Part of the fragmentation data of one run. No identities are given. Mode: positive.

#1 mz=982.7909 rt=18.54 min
strong (>30%): 519.408 599.507 615.500
medium (5-30%): 81.071 95.086 109.101 121.101 123.117 147.117 257.175 263.237 279.232 337.275 439.307 505.389 517.391 520.411 533.421 535.401 633.510 799.646 879.750

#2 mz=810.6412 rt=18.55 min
strong (>30%): 479.375 531.408 547.400
medium (5-30%): 95.086 135.118 149.132 195.139 263.236 279.233 479.432 480.381 507.410 517.395 532.409 533.393 547.472 548.402 548.485 563.470 759.615 810.647
weak (<5%): 433.291

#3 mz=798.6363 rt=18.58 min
strong (>30%): 467.376 495.404 519.407 535.400 547.471 563.468
medium (5-30%): 109.102 123.118 147.119 165.130 279.236 421.345 467.434 468.363 468.397 490.376 491.363 505.402 506.375 507.366 763.645 781.660

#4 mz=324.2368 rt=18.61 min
strong (>30%): 121.013 137.007 171.014 223.117 239.114 307.209
medium (5-30%): 99.103 140.934 153.002 155.018 167.800 170.881 173.186 203.089 205.103 212.044 219.793 221.097 289.198 306.209 307.241
weak (<5%): 238.789

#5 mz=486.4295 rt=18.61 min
strong (>30%): 191.180 409.384
medium (5-30%): 95.086 109.102 123.117 149.132 163.149 179.181 189.165 203.180 205.196 217.196 219.213 231.212 299.271 313.289 325.289 410.389 469.403 486.432
weak (<5%): 135.117 137.132

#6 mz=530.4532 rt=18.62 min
strong (>30%): 285.222 303.233 513.432
medium (5-30%): 125.096 161.133 175.146 239.188 267.213 286.230 304.235 514.433
weak (<5%): 107.084 133.103 147.118 159.121 185.134 189.166 201.163 227.185 257.184 257.229 268.220

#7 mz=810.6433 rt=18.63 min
strong (>30%): 503.376 507.407
medium (5-30%): 149.133 504.382 508.409 519.370 547.477 548.475 563.469 759.616 810.653
weak (<5%): 95.085 109.101 195.139 235.206 251.198 269.178 495.412 520.371 564.464 661.543 689.542

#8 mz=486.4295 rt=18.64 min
strong (>30%): 191.181 409.385
medium (5-30%): 95.086 109.102 149.133 163.148 179.180 189.165 203.181 205.195 217.197 219.212 313.290 410.387 469.405 486.432
weak (<5%): 123.116 135.118 137.133 231.212 299.276 325.288

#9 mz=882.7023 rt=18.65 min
strong (>30%): 95.086 251.201 491.380 493.392 545.457 561.448 797.671
medium (5-30%): 81.071 109.101 121.102 123.117 135.117 149.137 165.126 233.198 249.187 507.368 507.374 543.442 546.467 562.452 563.465

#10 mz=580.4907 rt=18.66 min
strong (>30%): 161.097 203.108 529.460
medium (5-30%): 162.101 204.112 217.159 259.170 473.400 530.467
weak (<5%): 175.110 201.127 219.101 221.118 275.169 474.402 546.470

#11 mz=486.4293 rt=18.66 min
strong (>30%): 191.180 219.212 409.385
medium (5-30%): 95.085 109.102 123.117 135.118 137.133 149.133 163.149 179.179 189.165 203.180 205.196 217.196 231.212 245.225 299.275 313.291 410.388 469.404 486.431

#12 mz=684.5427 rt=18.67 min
strong (>30%): 239.056 257.067 313.131
medium (5-30%): 149.059 177.058 221.044 240.057 295.120 296.117 297.238 351.189 369.192 407.373 425.255 481.321 537.384
weak (<5%): 243.202 258.073 426.255 593.444 667.518 667.565

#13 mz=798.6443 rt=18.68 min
strong (>30%): 495.406 547.474 798.651
medium (5-30%): 491.379 496.413 507.371 563.473
weak (<5%): 81.070 95.084 147.119 201.149 235.207 239.239 251.201 257.179 421.304 439.310 492.383 508.371 548.482 564.469 677.534

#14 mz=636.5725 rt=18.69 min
strong (>30%): 85.101 99.117 113.133 117.091 127.149 141.165 155.180 169.196 253.291 311.331 369.374 601.488 619.548 636.579
medium (5-30%): 97.104 111.118 175.133 183.214 197.225 309.234 370.377 427.415

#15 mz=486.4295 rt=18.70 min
strong (>30%): 409.385
medium (5-30%): 109.102 149.132 163.149 179.180 189.164 191.181 203.180 205.196 217.197 219.212 231.213 245.227 299.276 313.290 410.390
weak (<5%): 95.086 123.117 137.133 259.244 325.292 469.406

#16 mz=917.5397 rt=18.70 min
strong (>30%): 917.549
medium (5-30%): 534.228 620.266
weak (<5%): 147.044 409.368 441.374 442.374 474.216 529.224 533.223 562.266 589.247 590.258 606.257 607.256 619.270 621.257 651.277 899.585 900.535 900.570 901.530

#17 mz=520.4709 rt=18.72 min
strong (>30%): 257.228 275.238
medium (5-30%): 276.241
weak (<5%): 135.117 191.178 215.181 217.197 258.229

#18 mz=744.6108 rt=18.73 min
strong (>30%): 441.376
medium (5-30%): 109.101 149.134 191.182 203.181 325.292 407.370 442.378
weak (<5%): 121.102 135.118 147.118 159.119 161.131 189.165 201.164 205.197 217.198 229.196 299.275 365.317 408.370 423.364

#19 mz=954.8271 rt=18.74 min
strong (>30%): 409.385
medium (5-30%): 137.134 179.180 191.181 203.184 205.196 219.212 410.389 469.407 486.431
weak (<5%): 95.087 109.101 123.118 149.134 163.147 177.165 217.196 231.213 259.241 299.272 313.290 470.417

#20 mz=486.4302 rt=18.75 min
strong (>30%): 409.386
medium (5-30%): 109.101 137.133 149.134 163.148 179.180 191.181 203.181 205.197 217.197 219.212 259.245 313.290 410.389 469.406
weak (<5%): 95.087 189.165 220.214 231.212 245.227 271.244 299.274

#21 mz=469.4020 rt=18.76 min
strong (>30%): 191.181 205.196 219.212 409.385 469.406
medium (5-30%): 95.087 109.102 123.117 135.117 149.134 163.149 192.183 203.182 217.196 220.216 351.363 410.388
weak (<5%): 137.134 189.164 206.199 231.211 453.462

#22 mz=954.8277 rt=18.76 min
strong (>30%): 409.385
medium (5-30%): 137.134 191.181 205.197 219.212 259.244 410.388 469.407 470.407 486.431
weak (<5%): 95.086 109.102 123.119 149.134 163.149 179.180 189.163 203.181 217.196 231.212 271.243 487.438

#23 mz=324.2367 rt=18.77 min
strong (>30%): 137.009 153.002 155.016 171.015 223.118 239.112 307.211
medium (5-30%): 79.006 79.070 97.101 111.098 118.998 120.849 121.013 134.994 139.029 155.041 172.183 205.104 221.105 289.204

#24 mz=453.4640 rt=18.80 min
strong (>30%): 435.459
medium (5-30%): 83.086 97.102 123.119 137.135 295.299 417.447 436.475 437.437
weak (<5%): 81.069 85.101 95.084 95.098 109.102 111.118 125.134 151.145 153.161 165.166 181.200 375.406 403.402

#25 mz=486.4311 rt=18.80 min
strong (>30%): 409.387
medium (5-30%): 95.086 109.102 137.134 163.148 191.181 203.181 205.196 217.196 219.212 259.243 410.389 469.408
weak (<5%): 123.117 149.133 151.148 179.180 189.164 231.211 257.228 271.242 285.259

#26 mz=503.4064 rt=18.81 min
strong (>30%): 177.056 195.066 503.412
medium (5-30%): 178.058 196.069
weak (<5%): 145.031

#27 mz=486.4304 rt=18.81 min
strong (>30%): 409.386
medium (5-30%): 95.086 109.101 123.118 137.133 149.133 163.149 191.181 203.181 205.196 217.196 219.212 259.244 410.390 469.408
weak (<5%): 135.117 151.150 177.165 179.180 189.166 257.228 271.243

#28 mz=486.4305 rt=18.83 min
strong (>30%): 409.385
medium (5-30%): 137.133 191.180 205.196 219.212 259.242 410.389 469.404
weak (<5%): 95.085 109.101 123.118 149.132 163.149 177.164 179.181 189.165 203.182 217.195 231.212 257.229 271.243 285.255

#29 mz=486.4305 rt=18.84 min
strong (>30%): 191.180 409.384
medium (5-30%): 95.085 109.101 123.118 137.133 149.134 163.148 203.180 205.196 217.195 219.211 259.242 271.242 410.388 469.406
weak (<5%): 151.147 177.166 179.179 189.164 231.209 257.225

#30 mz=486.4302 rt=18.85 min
strong (>30%): 191.179 409.384
medium (5-30%): 95.086 109.101 123.117 137.132 149.132 163.148 179.179 203.180 205.195 217.194 219.210 257.226 259.243 271.242 410.388 469.404
weak (<5%): 151.149 189.165 193.195 231.212

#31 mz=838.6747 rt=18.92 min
strong (>30%): 279.231 491.409 507.402 615.493 631.489
medium (5-30%): 109.101 492.409 508.400 616.494 632.495 787.629 788.629
weak (<5%): 81.070 95.084 135.113 167.140 251.206 353.268 535.400 615.560 689.525 787.740

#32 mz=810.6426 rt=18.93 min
strong (>30%): 263.236 479.374 503.370
medium (5-30%): 81.068 115.073 115.111 121.099 173.157 241.142 245.223 453.364 467.372 480.371 504.373 507.401 519.363 520.360 547.468 575.480 575.512 633.482 759.613

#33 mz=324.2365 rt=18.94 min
strong (>30%): 121.015 137.010 153.004 155.018 171.013 223.120 239.118 307.206
medium (5-30%): 92.994 95.086 157.020 194.028 205.108 221.101 225.118 289.198
weak (<5%): 121.992 172.851 240.016 241.769 309.068 309.120

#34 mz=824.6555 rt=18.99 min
strong (>30%): 493.379 517.383 521.414 533.379 547.469
medium (5-30%): 95.084 135.113 147.114 153.130 181.121 209.154 255.158 494.384 518.388 518.394 522.417 548.469 563.459 575.497 591.491 773.620 824.650

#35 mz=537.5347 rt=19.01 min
strong (>30%): 281.292 282.278 299.302 537.533
weak (<5%): 253.257 283.276 300.306 519.514

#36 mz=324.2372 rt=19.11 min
strong (>30%): 137.010 153.003 155.019 171.017 223.116 239.112 289.201 307.209
medium (5-30%): 79.052 121.011 157.002 169.103 182.119 205.100 221.101 238.980 240.278 289.124 307.002 309.201
weak (<5%): 264.151 309.110

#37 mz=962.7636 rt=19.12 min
strong (>30%): 279.230 615.490 631.485
medium (5-30%): 95.085 109.099 280.233 297.236 353.266 535.387 616.493 632.487 911.718 912.717
weak (<5%): 81.068 107.085 121.100 123.114 125.095 137.129 251.240 517.384 536.396

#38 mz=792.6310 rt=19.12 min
strong (>30%): 507.399 519.363 563.460 775.609
medium (5-30%): 233.189 251.200 508.394 520.362 564.473 776.584 776.619
weak (<5%): 109.102 121.097 131.077 145.099 163.148 177.121 191.172 269.208 317.202 563.540 757.574

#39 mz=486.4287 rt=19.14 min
strong (>30%): 409.378
medium (5-30%): 109.099 137.131 189.163 191.177 205.193 219.207 410.381 469.397
weak (<5%): 95.084 121.100 123.116 135.115 149.131 163.146 177.160 179.177 203.177 217.193 231.207 259.237 271.238

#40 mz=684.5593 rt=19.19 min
strong (>30%): 209.150
medium (5-30%): 109.098 127.073 151.113 153.088 191.138 210.152 223.165 241.174 243.192 244.191 379.389 397.398 649.604
weak (<5%): 95.083 125.093 137.130 175.142 189.161 209.189 407.358 409.369

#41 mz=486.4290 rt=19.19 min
strong (>30%): 409.376
medium (5-30%): 109.098 123.114 137.130 149.130 163.146 189.160 191.178 203.176 205.192 219.206 410.381 469.395
weak (<5%): 95.083 121.100 135.114 179.176 217.192 231.207 259.240 313.284 408.428

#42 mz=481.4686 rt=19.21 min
strong (>30%): 465.458
medium (5-30%): 109.099 155.140 205.192 239.233 421.328 447.440 463.372 463.446
weak (<5%): 71.088 81.072 99.115 111.115 123.113 167.142 169.184 177.154 211.206 214.170 403.334 446.358 464.384

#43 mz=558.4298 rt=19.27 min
strong (>30%): 523.469 541.405
medium (5-30%): 285.240 313.270 524.473 542.407
weak (<5%): 95.086 155.108 173.118 211.205 299.255 397.380

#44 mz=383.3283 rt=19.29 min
strong (>30%): 175.150 191.180 367.396 383.333
medium (5-30%): 85.070 95.084 107.089 109.102 119.089 121.099 133.103 135.117 147.118 149.137 159.114 161.130 163.146 189.162 193.158 203.180 217.194 365.321

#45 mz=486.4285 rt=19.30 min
strong (>30%): 409.386
medium (5-30%): 177.164 191.182 203.180 205.197 219.213 229.197 410.390 469.410 486.431
weak (<5%): 109.102 123.117 137.135 149.135 163.151 179.183 189.166 217.198 231.211 245.228 247.242 299.274

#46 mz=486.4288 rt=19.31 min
strong (>30%): 409.388
medium (5-30%): 109.102 149.134 177.167 189.166 191.182 203.181 205.198 217.196 219.212 229.196 245.230 299.276 410.391 469.412
weak (<5%): 95.086 123.118 163.150 231.215 247.245 259.245 486.435

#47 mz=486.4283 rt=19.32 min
strong (>30%): 409.388
medium (5-30%): 163.151 177.165 191.182 203.183 205.198 217.198 219.214 247.246 299.276 410.392 469.410
weak (<5%): 109.103 123.118 137.134 149.134 189.166 229.197 231.215 245.231 259.246 470.415

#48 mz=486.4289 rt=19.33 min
strong (>30%): 409.389
medium (5-30%): 95.088 109.102 149.134 163.150 177.165 191.182 203.183 205.197 217.198 219.213 245.228 247.245 299.277 410.392 469.409
weak (<5%): 123.118 189.166 229.199 231.213 259.244 470.413

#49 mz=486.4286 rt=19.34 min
strong (>30%): 409.388
medium (5-30%): 95.086 109.102 149.134 163.150 177.165 189.166 191.182 203.182 205.198 217.196 219.213 245.229 247.245 259.244 299.277 410.391 469.410 486.433
weak (<5%): 123.118 137.135 231.213

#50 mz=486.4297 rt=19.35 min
strong (>30%): 409.386
medium (5-30%): 95.087 109.102 149.133 163.150 177.164 189.166 191.181 203.181 205.197 217.196 219.212 231.213 245.227 247.245 259.244 299.275 410.388 469.406 486.434
weak (<5%): 123.118 137.134

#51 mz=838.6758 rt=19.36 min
strong (>30%): 507.408 531.404
medium (5-30%): 149.132 263.240 269.177 508.409 532.411 547.400 547.470 575.512 591.505 787.656
weak (<5%): 109.100 173.153 279.238 405.309 451.315 517.401 535.426 576.504 592.492 803.623

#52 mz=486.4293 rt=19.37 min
strong (>30%): 409.385
medium (5-30%): 95.086 109.101 149.133 163.149 177.164 189.163 191.181 203.180 205.196 217.196 219.212 231.212 245.228 247.242 299.275 410.387 469.405 486.431
weak (<5%): 137.133 259.244 261.261

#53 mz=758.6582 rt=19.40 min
strong (>30%): 279.233 297.242 333.265 409.384
medium (5-30%): 137.132 191.181 298.247 315.253 334.268 410.387 441.377
weak (<5%): 95.087 109.102 123.117 149.133 163.149 189.164 261.222 407.370 412.372 442.379 741.639

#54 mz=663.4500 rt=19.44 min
strong (>30%): 551.328 607.387 663.454
medium (5-30%): 495.264 552.333 608.397
weak (<5%): 175.143 191.173 439.196 495.311 496.258 551.267 551.419 552.398 607.478 645.562

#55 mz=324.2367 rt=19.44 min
strong (>30%): 121.013 153.003 155.018 171.014 223.120 239.112 307.215
medium (5-30%): 137.009 138.009 155.048 205.109 221.099 223.151 247.218 263.157 289.213 306.981
weak (<5%): 139.050 153.998 177.161 210.124 308.209

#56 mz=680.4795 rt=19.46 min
strong (>30%): 663.447 664.448
medium (5-30%): 551.320 607.382 608.383

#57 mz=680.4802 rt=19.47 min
strong (>30%): 663.446 664.446
medium (5-30%): 551.319 607.381 608.381

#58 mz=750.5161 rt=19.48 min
strong (>30%): 88.074 663.437
medium (5-30%): 664.439
weak (<5%): 88.000 88.106 89.073 175.126 191.183 275.186 407.285 424.357 455.195 551.332 607.366 608.360

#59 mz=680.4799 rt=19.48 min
strong (>30%): 607.377 663.437
medium (5-30%): 495.251 551.315 552.317 608.381 664.441
weak (<5%): 439.191 496.257

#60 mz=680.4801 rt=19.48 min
strong (>30%): 663.440 664.440
medium (5-30%): 551.313 607.374 608.378

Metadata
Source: Euphorbia abdelkuri
Mass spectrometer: maXis
Run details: extract: ethyl acetate then acetonitrile; method: LC-MS/MS reverse phase C18, ESI positive, qTOF maXis II; setting: botanical garden greenhouse; material: whole plant, pooled specimens
Dataset: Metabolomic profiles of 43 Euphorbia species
